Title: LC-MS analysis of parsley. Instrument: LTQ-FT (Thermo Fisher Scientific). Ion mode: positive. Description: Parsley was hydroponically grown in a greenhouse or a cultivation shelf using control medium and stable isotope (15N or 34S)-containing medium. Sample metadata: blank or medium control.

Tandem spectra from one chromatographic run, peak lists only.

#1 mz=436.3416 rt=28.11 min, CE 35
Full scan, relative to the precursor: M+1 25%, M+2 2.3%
strong (>30%): 391.0946
weak (<5%): 149.0013 419.4260 418.6563

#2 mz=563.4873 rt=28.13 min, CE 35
strong (>30%): 313.2470 399.2642 527.6850
medium (5-30%): 255.1096 369.3101 475.7614 371.1310 516.8267 522.1010 517.6897 290.8348

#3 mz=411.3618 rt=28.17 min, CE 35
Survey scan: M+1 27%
strong (>30%): 393.4823
medium (5-30%): 225.1939 173.0449 145.0693 370.0496 157.0151 175.0035 295.2668 310.3138 185.1692 275.2637 163.1481 381.1995 383.3229 285.3145 407.4825 271.0990 215.0040

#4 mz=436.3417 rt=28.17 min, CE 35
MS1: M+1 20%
strong (>30%): 392.1371
medium (5-30%): 391.1258 419.3413 396.0881 349.3153 420.2137 408.8065
weak (<5%): 346.6641 316.0299 402.6863

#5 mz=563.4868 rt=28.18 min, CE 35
strong (>30%): 313.1883 255.1491 522.2001 541.9583
medium (5-30%): 371.1445 522.8677 517.0009 307.2635 546.2592 505.2200 527.5685 545.0203 174.9389 254.1283

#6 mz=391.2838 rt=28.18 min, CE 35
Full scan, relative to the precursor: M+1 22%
strong (>30%): 148.9795 150.0720 374.2841
medium (5-30%): 279.1755 346.1965 280.0551 353.2109 371.1932 166.8762 275.8577 287.0607 229.0960 302.8931 377.1421 362.3832 343.1627 181.1772 224.1227

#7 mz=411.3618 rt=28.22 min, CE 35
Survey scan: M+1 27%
strong (>30%): 393.4131
medium (5-30%): 156.9406 275.3453 348.1954 171.0724 383.4501 149.0299 197.2090 295.1812 227.0887 396.0874 400.2295 201.2440 281.3130 306.9979 382.8010 123.0741 219.1553

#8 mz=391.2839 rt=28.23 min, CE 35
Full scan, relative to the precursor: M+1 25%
strong (>30%): 149.0175 149.9710
medium (5-30%): 374.0963 347.1976 167.0011 364.6728 374.7914 383.0535 302.9296 237.0689 155.0443 276.1717 208.9961 293.2312 362.8767
weak (<5%): 358.8906

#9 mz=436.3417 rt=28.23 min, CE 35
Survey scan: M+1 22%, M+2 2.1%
strong (>30%): 392.0121 391.1167
medium (5-30%): 419.5050 386.3840 417.0711 418.4127 395.9363 392.7392 269.2938 369.4133 287.0867 124.8787 377.8552

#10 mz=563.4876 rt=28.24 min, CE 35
strong (>30%): 544.9196 557.0554 313.0572 255.1782 527.4035 545.7330
medium (5-30%): 487.5920 281.3170 520.4576 310.2339 315.0117 504.3815 528.6808

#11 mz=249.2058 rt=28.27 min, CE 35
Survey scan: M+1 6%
strong (>30%): 172.9783 114.9411
medium (5-30%): 231.1429 175.0235 116.9266 101.0386
weak (<5%): 220.8188 193.0721 203.1034 133.0405 160.8700

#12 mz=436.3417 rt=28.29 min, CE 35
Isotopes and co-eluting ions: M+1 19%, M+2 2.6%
strong (>30%): 392.0681
medium (5-30%): 391.2785 409.3188 419.4153 349.1006
weak (<5%): 271.2829 333.1337 414.9081 197.0939 427.0874 170.2124 291.2625

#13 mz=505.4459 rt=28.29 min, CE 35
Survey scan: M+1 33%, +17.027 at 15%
strong (>30%): 313.1813 487.3640 447.4782 472.8730 255.1920 460.0818 461.3111 371.3505 429.1129 372.3966 496.8775 312.0590

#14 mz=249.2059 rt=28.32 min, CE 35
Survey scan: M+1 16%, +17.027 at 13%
strong (>30%): 172.9577 114.9835
medium (5-30%): 231.0151 116.8639 174.8605
weak (<5%): 193.0360 190.9972 231.8931 207.9583 203.1475 189.1004

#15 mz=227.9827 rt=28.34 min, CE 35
strong (>30%): 186.9787
medium (5-30%): 210.0957

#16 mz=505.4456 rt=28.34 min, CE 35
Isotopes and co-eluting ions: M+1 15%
strong (>30%): 313.1233 489.8554 255.0927
medium (5-30%): 469.9817 425.2716 485.8544 414.6732 407.3299 296.2244 267.0998 310.8177 487.1420

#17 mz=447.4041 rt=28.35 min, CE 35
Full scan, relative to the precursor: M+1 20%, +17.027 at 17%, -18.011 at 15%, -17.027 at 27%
strong (>30%): 254.9892 313.1509 429.3761
medium (5-30%): 401.2668 243.2061 175.0605 373.3521 318.3964 320.1275

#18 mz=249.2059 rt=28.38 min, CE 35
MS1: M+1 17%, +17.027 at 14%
strong (>30%): 173.0304 114.8599
medium (5-30%): 231.0833 175.0568 116.9416
weak (<5%): 207.9752 101.1302

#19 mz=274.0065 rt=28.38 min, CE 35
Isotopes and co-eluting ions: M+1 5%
strong (>30%): 233.0769 256.1714 255.1487 228.0100
medium (5-30%): 192.1843 191.2084 228.9145 199.1133 131.1533 215.2151

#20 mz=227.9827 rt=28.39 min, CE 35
strong (>30%): 186.8721
weak (<5%): 109.1220 191.2022 210.0834

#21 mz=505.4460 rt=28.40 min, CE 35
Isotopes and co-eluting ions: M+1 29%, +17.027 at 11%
strong (>30%): 313.0504 414.3261 336.1286 486.8985
medium (5-30%): 289.2216 421.5186 459.0077 254.8839 444.4730 175.1300

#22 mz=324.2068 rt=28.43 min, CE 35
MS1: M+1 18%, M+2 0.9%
strong (>30%): 268.1516
weak (<5%): 212.0796

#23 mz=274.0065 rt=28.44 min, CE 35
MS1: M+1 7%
strong (>30%): 232.9104 255.1885 259.1220 256.1072
medium (5-30%): 213.2194 230.1096 160.8804 215.2661 189.2030 228.0134 217.0104 144.9629 145.9388 175.1494 184.1501 245.2004 257.2339

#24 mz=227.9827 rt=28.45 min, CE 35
strong (>30%): 186.8916
medium (5-30%): 210.0165 190.9923
weak (<5%): 209.0473 183.9898 204.9499

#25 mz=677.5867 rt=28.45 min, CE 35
strong (>30%): 335.3154 310.7442 436.3608

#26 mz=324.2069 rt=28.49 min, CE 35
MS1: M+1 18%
strong (>30%): 268.1259
weak (<5%): 212.1368

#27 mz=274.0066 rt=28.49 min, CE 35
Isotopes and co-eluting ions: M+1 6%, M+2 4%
strong (>30%): 256.1311 255.2636 233.0282
medium (5-30%): 188.8696 109.0237 231.2056 105.8847 203.2346 258.0109 148.0700 154.1154 250.9725

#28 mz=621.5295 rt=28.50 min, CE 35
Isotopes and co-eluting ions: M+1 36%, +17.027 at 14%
strong (>30%): 313.1340 575.2612 604.0892 283.8751 392.6850 505.0180 602.2349 579.6844

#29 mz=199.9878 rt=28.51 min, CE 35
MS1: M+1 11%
strong (>30%): 158.8495
medium (5-30%): 181.9626
weak (<5%): 122.1185 164.0232 179.0460 171.2240

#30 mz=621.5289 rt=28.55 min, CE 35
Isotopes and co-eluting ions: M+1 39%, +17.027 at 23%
strong (>30%): 605.5225 371.2405 556.6190 583.5635 575.0272 602.9437 255.2565 310.2815 303.1285 349.2695
medium (5-30%): 552.1602 337.1699 296.8031
